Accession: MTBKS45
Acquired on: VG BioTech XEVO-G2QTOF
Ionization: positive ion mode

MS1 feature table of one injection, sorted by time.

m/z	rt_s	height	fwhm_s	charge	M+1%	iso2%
615.403	668	3.1e2	1	-	-	-
509.408	668	2.9e2	0	-	-	-
151.096	668	2.9e2	3	-	-	-
466.410	668	2.9e2	3	-	-	-
621.276	669	4.1e2	0	-	-	-
328.268	669	3.8e2	1	-	-	-
679.424	669	2.7e2	1	-	-	-
635.411	669	5.7e2	1	-	-	-
488.365	669	4.4e2	1	-	-	-
273.166	669	3.8e2	1	-	-	-
767.490	669	3.2e2	2	1	40	-
378.351	669	2.9e2	1	-	-	-
338.345	669	4.6e2	1	-	-	-
465.381	669	4.0e2	3	-	-	-
635.418	669	5.4e2	1	-	-	-
378.331	669	4.3e2	1	-	-	-
394.348	669	5.2e2	1	-	-	-
171.151	669	5.3e2	2	-	-	-
102.129	669	4.6e2	0	-	-	-
187.129	669	4.0e2	1	-	-	-
229.140	669	3.8e2	2	-	-	-
575.410	669	3.4e2	1	-	-	-
130.159	670	4.2e2	1	-	-	-
371.259	670	4.2e2	3	-	-	-
465.372	670	2.7e2	1	-	-	-
702.535	670	3.9e2	1	-	-	-
359.237	670	3.0e2	2	-	-	-
245.114	670	2.8e2	2	-	-	-
504.339	670	3.8e2	1	-	-	-
527.428	670	3.2e2	2	-	-	-
635.409	670	6.2e2	1	-	-	-
444.338	670	2.7e2	1	-	-	-
438.386	670	5.8e2	1	-	-	-
531.386	670	3.5e2	2	-	-	-
207.160	671	3.2e2	2	-	-	-
504.344	671	3.2e2	2	-	-	-
215.125	671	2.8e2	2	-	-	-
680.443	671	2.8e2	5	-	-	-
273.163	671	4.2e2	1	-	-	-
615.476	671	3.4e2	1	-	-	-
391.282	671	3.3e2	1	-	-	-
794.271	671	3.2e2	1	-	-	-
615.415	671	2.8e2	1	-	-	-
669.248	671	3.0e2	1	-	-	-
444.333	671	2.7e2	1	-	-	-
624.281	671	3.7e2	1	-	-	-
375.216	671	3.5e2	1	-	-	-
527.443	671	3.4e2	1	-	-	-
249.208	671	2.9e2	1	-	-	-
1279.492	671	3.5e2	2	1	95	-
794.240	671	3.1e2	1	-	-	-
460.317	671	3.0e2	3	-	-	-
182.191	671	4.6e2	5	-	-	-
1240.538	671	3.8e2	1	-	-	-
355.280	671	3.2e2	1	-	-	-
1280.478	671	2.9e2	1	1	44	-
643.248	671	4.4e2	2	1	21	-
354.294	671	2.8e2	2	-	-	-
115.086	671	2.7e2	2	-	-	-
679.430	671	4.3e2	1	-	-	-
637.266	671	2.8e2	1	-	-	-
703.542	671	2.8e2	0	-	-	-
1279.474	671	4.8e2	1	-	-	-
548.362	671	3.9e2	2	-	-	-
702.543	671	3.6e2	2	-	-	-
615.397	671	3.2e2	1	-	-	-
287.156	671	2.8e2	1	-	-	-
438.379	672	6.2e2	1	-	-	-
643.258	672	3.9e2	2	-	-	-
483.414	672	3.6e2	1	-	-	-
793.254	672	3.3e2	3	-	-	-
644.258	672	3.2e2	1	-	-	-
658.516	672	4.8e2	4	1	43	-
112.086	672	3.3e2	1	-	-	-
215.129	672	3.8e2	1	-	-	-
636.412	672	3.2e2	0	-	-	-
257.269	672	2.8e2	1	-	-	-
174.127	672	6.1e2	1	-	-	-
793.231	672	3.8e2	1	-	-	-
702.528	672	3.2e2	1	-	-	-
215.124	672	3.1e2	1	-	-	-
229.141	672	4.9e2	5	-	-	-
245.116	672	3.4e2	1	-	-	-
504.334	673	4.2e2	1	-	-	-
723.458	673	4.1e2	5	-	-	-
158.097	673	3.0e2	2	-	-	-
207.157	673	2.9e2	1	-	-	-
421.348	673	2.7e2	1	-	-	-
130.158	673	4.0e2	1	-	-	-
391.284	673	2.8e2	1	-	-	-
338.342	673	3.8e2	3	-	-	-
354.288	673	3.1e2	2	-	-	-
614.495	673	4.4e2	3	-	-	-
377.322	673	3.9e2	1	1	34	-
623.270	673	3.6e2	1	-	-	-
371.254	674	4.6e2	3	-	-	-
355.282	674	4.1e2	3	-	-	-
377.328	674	3.5e2	2	1	37	-
355.278	675	4.9e2	2	-	-	-
592.392	675	4.1e2	2	-	-	-
487.350	675	3.1e2	2	-	-	-
391.285	675	3.1e2	3	-	-	-
636.412	675	2.9e2	2	-	-	-
171.149	675	6.4e2	3	-	-	-
215.127	675	4.9e2	2	-	-	-
233.080	675	3.2e2	1	-	-	-
284.293	675	2.6e2	0	-	-	-
399.309	675	5.7e2	1	-	-	-
526.439	675	4.4e2	2	-	-	-
438.381	676	3.2e2	1	-	-	-
679.447	676	4.6e2	3	-	-	-
538.165	676	4.5e2	2	-	-	-
182.191	676	5.2e2	4	-	-	-
537.170	676	4.9e2	1	-	-	-
526.423	676	3.6e2	1	-	-	-
115.087	676	2.8e2	1	-	-	-
170.097	676	3.9e2	1	-	-	-
187.129	676	3.5e2	1	-	-	-
767.496	676	3.2e2	3	-	-	-
371.250	676	4.2e2	1	-	-	-
215.127	676	5.5e2	1	-	-	-
487.359	676	2.6e2	1	-	-	-
537.164	676	6.3e2	3	-	-	-
104.108	677	2.7e2	1	-	-	-
245.117	677	5.4e2	4	-	-	-
289.141	677	4.9e2	3	-	-	-
371.255	677	6.4e2	3	-	-	-
112.085	677	3.0e2	3	-	-	-
174.130	677	5.1e2	1	-	-	-
130.158	677	3.5e2	1	-	-	-
359.241	677	2.8e2	3	-	-	-
560.094	677	3.6e2	2	-	-	-
658.514	677	3.1e2	1	-	-	-
289.146	677	3.0e2	1	-	-	-
271.186	677	5.9e2	1	-	-	-
182.194	677	6.1e2	1	-	-	-
429.247	678	3.4e2	1	-	-	-
170.101	678	3.3e2	1	-	-	-
233.077	678	3.3e2	1	-	-	-
538.173	678	2.9e2	1	-	-	-
245.114	678	5.7e2	2	-	-	-
526.430	678	5.4e2	3	-	-	-
215.132	678	3.3e2	1	-	-	-
559.107	678	4.3e2	1	-	-	-
487.361	678	3.3e2	2	-	-	-
399.318	678	3.7e2	1	-	-	-
636.421	678	3.3e2	1	-	-	-
229.142	678	6.3e2	2	-	-	-
149.024	678	3.1e2	1	-	-	-
438.378	678	2.9e2	1	-	-	-
560.088	678	2.9e2	1	-	-	-
443.327	678	3.5e2	4	-	-	-
482.407	678	4.4e2	2	-	-	-
270.282	678	3.8e2	0	-	-	-
723.464	679	5.7e2	2	-	-	-
182.190	679	4.2e2	5	-	-	-
559.094	679	3.5e2	2	1	59	-
355.283	679	5.0e2	3	1	28	-
557.104	679	4.4e2	1	-	-	-
391.288	679	3.4e2	1	-	-	-
399.307	679	5.4e2	5	1	23	-
170.094	679	4.0e2	3	-	-	-
231.102	679	3.5e2	2	-	-	-
271.277	679	4.5e2	1	-	-	-
170.098	679	4.4e2	2	-	-	-
289.150	679	3.6e2	1	-	-	-
487.354	679	3.2e2	1	-	-	-
635.422	679	5.0e2	1	-	-	-
503.346	679	4.2e2	1	-	-	-
767.493	679	3.3e2	1	-	-	-
558.103	679	3.2e2	1	-	-	-
282.276	679	2.8e2	2	-	-	-
173.079	679	3.0e2	1	-	-	-
217.105	679	4.9e2	4	-	-	-
249.209	679	2.8e2	1	-	-	-
199.182	679	2.7e2	1	-	-	-
130.158	680	3.6e2	1	-	-	-
504.334	680	3.1e2	1	-	-	-
570.455	680	2.9e2	1	1	46	-
591.384	680	6.2e2	1	-	-	-
171.151	680	5.4e2	2	-	-	-
429.237	680	4.2e2	2	-	-	-
781.506	680	2.9e2	1	1	39	-
371.261	680	4.6e2	1	-	-	-
635.417	680	4.5e2	1	-	-	-
207.158	680	3.2e2	1	-	-	-
359.241	680	3.1e2	3	-	-	-
112.087	680	5.2e2	2	-	-	-
289.142	680	4.9e2	3	-	-	-
570.461	681	3.8e2	1	-	-	-
723.461	681	3.6e2	2	-	-	-
279.098	681	4.6e2	1	-	-	-
482.403	681	3.1e2	2	-	-	-
399.312	681	3.5e2	1	-	-	-
504.332	681	2.7e2	0	-	-	-
661.407	681	3.0e2	1	-	-	-
599.408	681	5.9e2	2	-	-	-
693.460	681	5.5e2	0	-	-	-
338.341	681	3.7e2	1	-	-	-
249.207	681	3.0e2	3	-	-	-
649.424	682	4.7e2	1	-	-	-
605.402	682	4.7e2	2	-	-	-
262.182	682	3.9e2	1	-	-	-
354.288	682	2.9e2	1	-	-	-
174.124	682	2.8e2	1	-	-	-
526.434	682	3.9e2	3	-	-	-
231.099	682	3.6e2	3	-	-	-
190.960	682	3.0e2	0	-	-	-
443.335	682	4.3e2	4	-	-	-
424.297	682	3.1e2	1	-	-	-
561.375	683	4.5e2	1	-	-	-
570.459	683	3.2e2	2	-	-	-
459.324	683	2.7e2	1	-	-	-
591.383	683	6.1e2	2	-	-	-
424.307	683	4.9e2	2	-	-	-
182.189	683	4.8e2	2	-	-	-
723.471	683	3.6e2	2	-	-	-
371.250	683	4.9e2	1	-	-	-
407.332	683	4.3e2	2	-	-	-
339.347	683	6.1e2	1	-	-	-
517.350	683	5.9e2	1	-	-	-
561.381	683	3.4e2	2	1	36	-
407.326	683	3.2e2	1	-	-	-
327.195	683	3.1e2	1	-	-	-
339.343	684	5.6e2	1	-	-	-
561.362	684	2.7e2	1	-	-	-
457.345	684	3.0e2	1	-	-	-
424.303	684	6.5e2	1	-	-	-
171.149	684	5.6e2	1	-	-	-
413.324	684	3.6e2	1	-	-	-
429.299	684	5.9e2	0	-	-	-
415.283	685	4.4e2	1	-	-	-
158.096	685	3.0e2	1	-	-	-
171.153	685	3.3e2	1	-	-	-
459.314	685	5.9e2	1	-	-	-
339.344	685	5.2e2	1	-	-	-
473.323	685	3.0e2	2	-	-	-
142.098	685	2.8e2	2	-	-	-
424.312	685	5.3e2	1	-	-	-
385.350	685	2.9e2	1	-	-	-
503.336	685	6.0e2	1	-	-	-
229.143	685	4.9e2	2	-	-	-
679.454	685	2.8e2	1	-	-	-
415.278	685	5.5e2	3	-	-	-
102.128	685	3.4e2	9	-	-	-
327.198	685	3.4e2	1	-	-	-
139.915	685	2.8e2	2	-	-	-
187.128	685	2.8e2	0	-	-	-
482.405	685	2.6e2	0	-	-	-
547.361	686	5.2e2	3	1	45	-
217.104	686	4.4e2	1	-	-	-
429.301	686	3.6e2	1	-	-	-
406.332	686	5.6e2	1	-	-	-
182.192	686	4.9e2	2	-	-	-
384.346	686	4.3e2	1	-	-	-
171.146	686	3.1e2	2	-	-	-
339.351	686	3.2e2	2	-	-	-
231.100	686	4.6e2	8	-	-	-
122.924	686	3.3e2	2	-	-	-
232.016	686	2.8e2	1	-	-	-
231.096	686	3.4e2	2	-	-	-
371.250	687	3.5e2	1	-	-	-
459.308	687	4.7e2	1	-	-	-
599.411	687	4.7e2	1	-	-	-
104.107	687	4.4e2	1	-	-	-
217.106	687	4.1e2	1	-	-	-
158.096	687	3.0e2	2	-	-	-
661.417	687	2.9e2	1	-	-	-
233.080	687	6.0e2	2	-	-	-
371.255	687	3.7e2	3	-	-	-
229.142	687	6.0e2	3	-	-	-
289.139	687	5.0e2	1	-	-	-
679.439	687	3.1e2	3	-	-	-
171.150	687	4.5e2	3	-	-	-
371.248	688	2.9e2	1	-	-	-
503.340	688	4.4e2	1	-	-	-
249.208	688	3.1e2	1	-	-	-
415.289	688	4.3e2	1	-	-	-
146.977	688	3.0e2	1	-	-	-
112.087	688	5.4e2	3	-	-	-
130.158	688	4.3e2	0	-	-	-
649.123	688	3.8e2	1	1	56	-
339.342	688	2.8e2	0	-	-	-
174.126	688	4.3e2	1	-	-	-
591.389	688	3.3e2	1	-	-	-
234.020	689	3.6e2	2	-	-	-
289.143	689	5.8e2	4	-	-	-
429.240	689	5.6e2	5	1	44	-
174.132	689	4.5e2	1	-	-	-
376.216	689	2.7e2	1	-	-	-
170.096	689	5.3e2	0	-	-	-
102.092	689	3.4e2	1	-	-	-
288.169	689	2.8e2	1	-	-	-
182.190	689	5.3e2	1	-	-	-
207.159	689	2.7e2	1	-	-	-
368.302	690	2.8e2	1	-	-	-
375.227	690	3.0e2	1	-	-	-
423.307	690	5.7e2	2	-	-	-
233.077	690	4.2e2	1	-	-	-
317.050	690	2.7e2	1	-	-	-
338.349	690	4.0e2	2	-	-	-
139.915	690	3.1e2	3	-	-	-
245.114	690	5.9e2	1	-	-	-
122.924	690	3.6e2	2	-	-	-
229.140	691	5.9e2	1	-	-	-
547.361	691	3.3e2	2	-	-	-
217.104	691	3.6e2	2	-	-	-
112.085	691	3.3e2	1	-	-	-
146.980	691	4.4e2	2	-	-	-
621.276	691	4.1e2	1	-	-	-
652.287	691	4.1e2	1	-	-	-
648.252	691	2.7e2	1	-	-	-
104.106	691	4.9e2	1	-	-	-
648.243	691	4.0e2	2	-	-	-
693.238	691	3.4e2	1	-	-	-
656.285	692	5.0e2	1	-	-	-
1213.581	692	5.9e2	1	1	51	-
640.277	692	3.5e2	1	-	-	-
1213.572	692	4.9e2	1	-	-	-
638.275	692	2.7e2	1	-	-	-
689.231	692	4.1e2	1	-	-	-
623.286	692	3.5e2	2	-	-	-
1253.564	692	3.4e2	1	-	-	-
693.233	692	4.7e2	2	-	-	-
234.021	692	3.0e2	1	-	-	-
146.985	692	3.0e2	1	-	-	-
622.284	692	5.2e2	2	-	-	-
610.300	692	4.1e2	1	-	-	-
710.390	692	3.2e2	1	-	-	-
652.273	692	2.9e2	1	-	-	-
170.098	692	2.8e2	1	-	-	-
1252.524	693	6.1e2	0	-	-	-
422.296	693	4.3e2	1	-	-	-
623.290	693	2.8e2	1	-	-	-
651.274	693	3.5e2	1	-	-	-
215.122	693	4.2e2	1	-	-	-
415.281	693	3.1e2	2	-	-	-
391.283	693	2.9e2	1	-	-	-
122.924	693	2.8e2	1	-	-	-
288.164	693	2.7e2	1	-	-	-
217.106	694	4.2e2	2	-	-	-
139.916	694	3.0e2	3	-	-	-
233.077	694	5.8e2	3	-	-	-
503.334	694	2.7e2	2	-	-	-
422.302	694	4.4e2	2	-	-	-
646.269	694	4.0e2	1	-	-	-
249.205	694	2.9e2	2	-	-	-
171.148	694	3.6e2	1	-	-	-
215.128	694	4.5e2	2	-	-	-
609.304	694	4.1e2	1	-	-	-
289.145	694	4.8e2	1	-	-	-
170.096	695	5.2e2	3	-	-	-
182.190	695	3.7e2	3	-	-	-
130.157	695	3.3e2	1	-	-	-
547.357	695	2.8e2	1	-	-	-
273.169	695	6.5e2	2	-	-	-
174.125	695	5.2e2	1	1	18	-
310.313	695	3.8e2	3	-	-	-
415.285	695	3.1e2	1	-	-	-
231.097	695	4.5e2	1	-	-	-
279.103	695	3.0e2	1	-	-	-
158.097	695	2.8e2	1	-	-	-
442.275	695	2.7e2	1	-	-	-
371.252	696	3.2e2	1	-	-	-
289.142	696	5.6e2	1	-	-	-
338.345	696	3.0e2	1	-	-	-
102.127	696	3.2e2	1	-	-	-
354.287	696	3.0e2	2	-	-	-
232.016	696	2.8e2	1	-	-	-
368.300	696	3.6e2	2	-	-	-
251.185	696	2.7e2	1	-	-	-
280.247	696	3.5e2	1	-	-	-
422.300	696	3.5e2	1	-	-	-
430.243	696	3.0e2	1	-	-	-
171.149	696	5.8e2	2	-	-	-
174.129	696	5.5e2	3	-	-	-
415.278	696	3.0e2	1	-	-	-
104.107	697	4.8e2	3	-	-	-
174.126	697	4.3e2	1	-	-	-
249.204	697	2.7e2	1	-	-	-
136.021	697	2.9e2	1	-	-	-
182.191	697	4.2e2	2	-	-	-
399.287	697	3.3e2	1	-	-	-
215.127	697	5.8e2	4	-	-	-
231.097	697	5.0e2	1	-	-	-
449.198	697	3.9e2	4	-	-	-
608.306	697	4.1e2	1	-	-	-
391.280	697	3.2e2	1	-	-	-
149.022	697	2.8e2	1	-	-	-
139.913	697	3.4e2	2	-	-	-
229.136	697	3.4e2	1	-	-	-
284.291	697	2.9e2	1	-	-	-
359.236	697	2.7e2	1	-	-	-
249.204	697	4.8e2	1	-	-	-
645.260	697	3.5e2	1	1	51	-
196.066	698	3.2e2	2	-	-	-
122.924	698	3.5e2	4	-	-	-
234.019	698	4.6e2	4	-	-	-
271.976	698	3.3e2	2	-	-	-
229.141	698	4.8e2	1	-	-	-
